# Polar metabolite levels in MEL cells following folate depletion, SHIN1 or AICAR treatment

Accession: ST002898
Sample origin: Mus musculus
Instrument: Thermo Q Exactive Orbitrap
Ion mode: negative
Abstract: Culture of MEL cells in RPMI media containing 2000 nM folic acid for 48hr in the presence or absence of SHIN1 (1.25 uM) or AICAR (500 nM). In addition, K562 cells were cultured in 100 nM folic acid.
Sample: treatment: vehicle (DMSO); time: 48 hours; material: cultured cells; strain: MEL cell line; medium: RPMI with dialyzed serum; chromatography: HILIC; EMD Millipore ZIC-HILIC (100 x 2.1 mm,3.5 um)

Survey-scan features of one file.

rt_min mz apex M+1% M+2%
10.64 219.062 7.2e4 - -
10.67 103.003 1.0e6 - -
10.67 105.014 5.1e5 - -
10.67 358.955 2.4e5 - -
10.67 105.013 2.2e5 - -
10.67 279.981 1.2e5 - -
10.67 105.047 1.2e5 - -
10.67 459.015 9.9e4 - -
10.67 228.051 8.8e4 - -
10.67 144.975 8.1e4 - -
10.71 280.977 6.7e5 - -
10.71 384.042 5.2e5 - -
10.71 371.016 2.2e5 - -
10.71 236.041 1.9e5 - -
10.71 327.027 1.5e5 - -
10.71 228.012 1.3e5 - -
10.75 391.031 8.1e5 - -
10.75 363.025 6.4e5 - -
10.75 219.031 5.5e5 - -
10.75 352.981 4.5e5 - -
10.75 141.030 4.1e5 - -
10.75 556.972 3.8e5 - -
10.75 437.033 3.8e5 - -
10.75 474.948 3.7e5 - -
10.75 376.984 2.4e5 - -
10.75 422.037 2.1e5 - -
10.75 90.752 1.8e5 - -
10.75 406.023 1.6e5 - -
10.75 131.015 1.6e5 - -
10.75 208.993 1.3e5 - -
10.75 218.035 1.3e5 - -
10.75 378.961 1.2e5 - -
10.75 511.071 1.2e5 - -
10.75 519.055 8.4e4 - -
10.79 291.016 8.5e5 - -
10.79 105.016 8.2e5 - -
10.79 247.026 6.8e5 - -
10.79 348.038 4.7e5 - -
10.79 88.988 4.5e5 - -
10.79 290.019 2.4e5 - -
10.79 246.030 2.4e5 - -
10.79 221.060 2.3e5 - -
10.79 292.067 1.9e5 - -
10.79 127.001 1.8e5 - -
10.79 250.971 1.8e5 - -
10.79 576.990 1.6e5 - -
10.79 430.958 1.3e5 - -
10.79 87.998 1.0e5 - -
10.79 296.962 7.7e4 - -
10.83 105.023 8.0e5 - -
10.83 105.015 7.2e5 - -
10.83 133.009 6.4e5 - -
10.83 71.014 4.8e5 - -
10.83 277.037 4.2e5 - -
10.83 365.053 2.6e5 - -
10.83 480.981 2.6e5 - -
10.83 203.000 2.5e5 - -
10.83 193.035 2.4e5 - -
10.83 347.001 2.0e5 - -
10.83 236.987 2.0e5 - -
10.83 502.950 1.8e5 31 -
10.83 154.998 1.7e5 - -
10.83 304.030 1.4e5 - -
10.83 198.973 1.3e5 - -
10.83 319.049 1.2e5 - -
10.83 274.981 9.7e4 - -
10.83 398.966 8.5e4 - -
10.86 337.082 9.5e5 - -
10.86 507.042 4.3e5 17 -
10.86 161.045 3.0e5 - -
10.86 105.024 2.8e5 - -
10.86 168.990 2.7e5 - -
10.86 467.044 2.3e5 - -
10.86 174.947 1.4e5 - -
10.86 118.998 1.3e5 - -
10.86 105.030 1.0e5 - -
10.86 506.046 8.4e4 - -
10.86 260.040 6.7e4 - -
10.90 407.007 6.0e5 - -
10.90 348.025 4.1e5 - -
10.90 249.042 1.8e5 - -
10.94 146.993 9.1e5 - -
10.94 426.981 8.0e5 - -
10.94 385.026 4.6e5 - -
10.94 146.009 3.3e5 - -
10.94 537.053 2.4e5 - -
10.94 74.025 2.1e5 - -
10.94 504.959 1.4e5 - -
10.98 497.054 4.4e5 - -
10.98 310.988 4.2e5 - -
10.98 244.046 1.6e5 - -
10.98 519.036 9.6e4 - -
11.02 118.014 3.1e5 - -
11.05 534.969 9.6e5 24 -
11.05 307.047 7.0e5 - -
11.05 279.052 6.1e5 - -
11.05 86.001 5.8e5 - -
11.05 78.959 5.7e5 - -
11.05 74.001 3.0e5 - -
11.05 105.757 2.7e5 - -
11.09 437.005 1.0e6 29 -
11.09 135.039 6.8e5 - -
11.09 452.982 6.7e5 - -
11.09 392.903 6.3e5 - -
11.09 379.032 4.5e5 - -
11.09 135.012 3.8e5 - -
11.09 423.060 3.4e5 - -
11.09 81.778 2.4e5 - -
11.09 81.777 2.2e5 - -
11.13 516.972 9.9e5 65 -
11.13 423.046 8.7e5 - -
11.13 228.984 7.7e5 - -
11.13 374.036 6.0e5 - -
11.13 135.041 5.6e5 - -
11.13 705.971 2.6e5 - -
11.13 154.998 2.6e5 - -
11.17 76.970 5.4e5 - -
11.17 545.967 5.1e5 - -
11.17 713.505 2.2e5 - -
11.17 282.522 1.6e5 - -
11.17 508.995 1.4e5 10 -
11.17 505.936 1.4e5 - -
11.21 132.030 9.2e5 - -
11.21 402.994 8.1e5 - -
11.21 289.115 7.5e5 - -
11.21 308.977 6.1e5 - -
11.21 244.961 3.7e5 - -
11.21 391.031 3.3e5 - -
11.21 74.025 2.7e5 - -
11.21 189.051 2.5e5 - -
11.21 102.019 1.4e5 - -
11.24 145.014 7.7e5 - -
11.24 175.036 3.8e5 - -
11.24 84.009 3.0e5 - -
11.24 479.108 2.9e5 - -
11.24 364.082 2.5e5 - -
11.24 423.251 1.2e5 - -
11.28 103.051 3.6e5 - -
11.28 114.019 3.3e5 - -
11.28 321.027 3.2e5 - -
11.28 423.060 3.0e5 - -
11.28 338.072 1.8e5 - -
11.32 350.041 7.3e5 - -
11.32 334.041 5.8e5 - -
11.32 742.069 4.9e5 - -
11.32 186.004 3.7e5 - -
11.32 319.043 3.4e5 - -
11.32 114.056 2.4e5 - -
11.32 507.103 2.3e5 9 -
11.32 349.021 1.9e5 - -
11.32 88.040 1.9e5 - -
11.32 332.062 1.6e5 - -
11.36 157.011 7.8e5 - -
11.36 306.076 3.9e5 - -
11.36 309.506 2.5e5 - -
11.36 349.054 2.2e5 - -
11.36 113.035 7.8e4 - -
11.36 500.998 7.5e4 - -
11.40 467.044 5.1e5 - -
11.40 113.024 3.9e5 - -
11.40 426.031 3.5e5 - -
11.40 121.040 1.5e5 - -
11.40 229.999 1.3e5 - -
11.43 429.087 1.9e5 - -
11.43 633.103 1.8e5 - -
11.43 655.085 1.3e5 - -
11.43 98.967 9.2e4 - -
11.47 88.988 8.6e5 - -
11.47 380.015 2.0e5 - -
11.47 400.992 2.0e5 - -
11.47 365.033 1.6e5 - -
11.47 205.035 1.5e5 - -
11.47 304.030 1.3e5 - -
11.47 244.970 1.3e5 - -
11.51 310.988 4.1e5 - -
11.51 368.976 3.4e5 - -
11.51 161.026 2.7e5 - -
11.51 459.000 2.4e5 - -
11.51 206.030 2.4e5 - -
11.51 667.023 1.6e5 - -
11.51 309.991 1.4e5 - -
11.51 140.980 1.3e5 - -
11.51 446.954 1.2e5 - -
11.51 110.024 1.2e5 - -
11.51 291.016 1.0e5 - -
11.51 281.248 8.8e4 - -
11.55 245.993 6.0e5 - -
11.55 402.011 3.6e5 - -
11.55 185.009 2.6e5 - -
11.55 262.025 2.5e5 - -
11.55 170.009 2.4e5 - -
11.55 280.960 2.1e5 - -
11.55 293.049 1.7e5 - -
11.55 255.232 1.6e5 - -
11.55 116.035 8.8e4 - -
11.55 277.018 8.6e4 - -
11.55 550.097 7.9e4 - -
11.55 217.994 7.6e4 - -
11.59 99.009 6.8e5 - -
11.59 149.009 2.1e5 - -
11.59 744.085 9.9e4 - -
11.59 392.077 9.2e4 - -
11.59 289.067 8.4e4 - -
11.59 129.038 6.8e4 - -
11.62 535.083 6.2e5 40 -
11.62 101.024 3.1e5 - -
11.62 359.073 3.0e5 - -
11.62 371.537 1.6e5 - -
11.62 356.387 1.3e5 - -
11.62 299.052 1.1e5 - -
11.62 342.057 8.1e4 - -
11.62 303.083 7.9e4 - -
11.62 112.999 7.0e4 - -
11.62 206.988 6.7e4 - -
11.66 239.003 4.0e5 - -
11.66 365.017 2.0e5 - -
11.66 219.014 1.3e5 - -
11.66 286.056 1.1e5 - -
11.66 238.007 1.1e5 - -
11.66 302.063 8.6e4 - -
11.70 168.981 8.8e5 - -
11.70 395.027 3.5e5 18 -
11.70 164.056 2.8e5 - -
11.70 452.048 2.2e5 - -
11.70 643.118 1.4e5 - -
11.70 258.061 1.3e5 - -
11.70 179.019 1.1e5 - -
11.70 288.083 1.0e5 - -
11.70 360.047 9.8e4 - -
11.70 394.031 8.4e4 - -
11.70 568.070 8.2e4 - -
11.70 306.046 8.1e4 - -
11.70 174.988 8.0e4 - -
11.70 135.971 7.7e4 - -
11.70 168.529 6.8e4 - -
11.74 552.064 3.5e5 22 -
11.74 388.965 1.6e5 - -
11.74 321.054 1.4e5 - -
11.74 349.021 1.2e5 - -
11.74 183.004 1.2e5 - -
11.74 379.063 1.1e5 - -
11.74 407.027 1.1e5 - -
11.74 404.028 9.1e4 - -
11.74 316.981 8.9e4 - -
11.74 412.036 7.9e4 - -
11.74 420.022 7.4e4 - -
11.74 221.030 6.6e4 - -
11.78 425.038 5.3e5 16 -
11.78 374.997 4.9e5 - -
11.78 267.035 4.3e5 - -
11.78 144.030 3.5e5 - -
11.78 378.012 3.0e5 - -
11.78 348.057 2.9e5 - -
11.78 297.036 2.7e5 - -
11.78 174.004 2.1e5 - -
11.78 275.052 1.8e5 - -
11.78 128.983 1.5e5 - -
11.78 205.035 1.4e5 - -
11.78 424.041 1.4e5 - -
11.78 377.015 1.2e5 - -
11.78 123.056 1.2e5 - -
11.78 551.067 1.0e5 - -
11.78 141.067 9.3e4 - -
11.78 332.062 8.3e4 - -
11.78 216.014 7.8e4 - -
11.78 292.067 6.6e4 - -
11.78 343.030 6.6e4 - -
11.78 124.988 6.6e4 - -
11.82 304.995 9.2e5 - -
11.82 337.041 7.9e5 13 -
11.82 243.472 5.4e5 23 -
11.82 312.007 4.7e5 - -
11.82 390.981 4.7e5 15 -
11.82 188.020 4.3e5 - -
11.82 279.035 3.0e5 - -
11.82 316.031 2.7e5 - -
11.82 487.951 2.3e5 - -
11.82 142.014 2.3e5 - -
11.82 252.477 2.2e5 - -
11.82 186.004 2.2e5 - -
11.82 303.999 1.9e5 - -
11.82 126.019 1.7e5 - -
11.82 389.985 1.3e5 - -
11.82 100.988 9.8e4 - -
11.82 244.952 9.7e4 - -
11.82 426.021 9.3e4 - -
11.82 363.020 8.0e4 - -
11.82 300.036 7.9e4 - -
11.82 353.053 7.8e4 - -
11.82 159.077 7.1e4 - -
11.86 307.011 9.0e5 10 -
11.86 465.982 8.9e5 11 -
11.86 78.959 3.3e5 - -
11.86 306.015 2.0e5 - -
11.86 333.057 1.2e5 - -
11.86 86.025 1.2e5 - -
11.86 338.966 1.1e5 - -
11.86 282.993 8.2e4 - -
11.86 251.004 8.0e4 - -
11.86 236.023 7.2e4 - -
11.86 288.469 6.9e4 - -
11.86 233.030 6.6e4 - -
11.89 72.993 5.9e5 - -
11.89 162.004 4.6e5 - -
11.89 290.946 2.7e5 - -
11.89 293.955 1.8e5 - -
11.89 301.020 1.8e5 - -
11.89 380.543 1.6e5 - -
11.89 434.038 1.6e5 - -
11.89 88.966 8.9e4 - -
11.89 371.933 8.3e4 - -
11.89 112.040 7.7e4 - -
11.93 233.011 9.0e5 7 -
11.93 209.976 8.7e5 - -
11.93 306.066 7.4e5 36 -
11.93 633.129 6.1e5 23 12
11.93 128.968 5.9e5 12 12
11.93 462.082 4.8e5 17 -
11.93 110.970 4.8e5 - -
11.93 588.075 4.6e5 25 -
11.93 221.938 4.3e5 - -
11.93 236.041 4.0e5 - -
11.93 88.004 3.7e5 - -
11.93 132.995 3.6e5 - -
11.93 376.894 3.6e5 - -
11.93 200.965 3.6e5 - -
11.93 204.979 2.5e5 - -
11.93 334.022 2.4e5 - -
11.93 299.916 2.1e5 - -
11.93 232.014 2.1e5 - -
11.93 230.537 2.1e5 25 -
11.93 211.971 1.9e5 - -
11.93 293.533 1.9e5 - -
11.93 452.082 1.8e5 - -
11.93 271.938 1.8e5 17 -
11.93 138.987 1.8e5 - -
11.93 198.954 1.8e5 - -
11.93 300.913 1.7e5 - -
11.93 212.969 1.4e5 - -
11.93 202.941 1.4e5 - -
11.93 200.952 1.3e5 - -
11.93 314.945 1.3e5 - -
11.93 144.945 1.3e5 - -
11.93 226.932 1.2e5 - -
11.93 277.000 1.2e5 - -
11.93 154.947 1.2e5 - -
11.93 131.998 1.1e5 - -
11.93 272.088 1.1e5 - -
11.93 616.151 1.0e5 - -
11.93 322.971 9.5e4 - -
11.93 266.981 9.4e4 - -
11.93 149.954 8.8e4 - -
11.93 309.070 8.0e4 - -
11.93 333.026 7.6e4 - -
11.93 186.965 7.6e4 - -
11.93 114.984 7.2e4 - -
11.93 617.954 6.7e4 - -
11.93 212.976 6.6e4 - -
11.97 287.953 6.8e5 - -
11.97 269.942 4.6e5 - -
11.97 88.990 2.4e5 - -
11.97 269.014 1.9e5 - -
11.97 323.966 1.7e5 - -
11.97 128.983 1.6e5 - -
11.97 201.051 1.5e5 - -
11.97 308.978 1.3e5 - -
11.97 272.935 1.1e5 - -
11.97 304.060 9.9e4 - -
11.97 315.046 8.8e4 - -
11.97 289.996 8.5e4 - -
11.97 192.961 8.1e4 - -
11.97 282.956 7.9e4 - -
11.97 639.136 7.4e4 - -
11.97 275.088 7.3e4 - -
11.97 88.983 7.0e4 - -
11.97 313.949 6.6e4 - -
12.01 128.035 9.3e5 - -
12.01 366.927 4.5e5 - -
12.01 348.916 3.7e5 14 10
12.01 289.948 3.0e5 - -
12.01 454.074 1.7e5 - -
12.01 365.930 1.5e5 - -
12.01 338.004 1.0e5 - -
12.01 98.025 9.8e4 - -
12.01 347.920 9.4e4 - -
12.05 261.072 2.2e5 - -
12.05 558.037 1.9e5 - -
12.05 275.017 1.8e5 - -
12.05 376.052 1.5e5 - -
12.05 594.926 1.3e5 - -
12.05 709.114 1.2e5 - -
12.05 160.025 1.2e5 - -
12.05 244.046 1.0e5 - -
12.05 229.046 1.0e5 - -
12.05 303.035 8.0e4 - -
12.05 288.035 7.6e4 - -
12.05 331.030 7.3e4 - -
12.05 203.019 7.3e4 - -
12.05 554.123 7.0e4 - -
12.08 116.983 3.7e5 - -
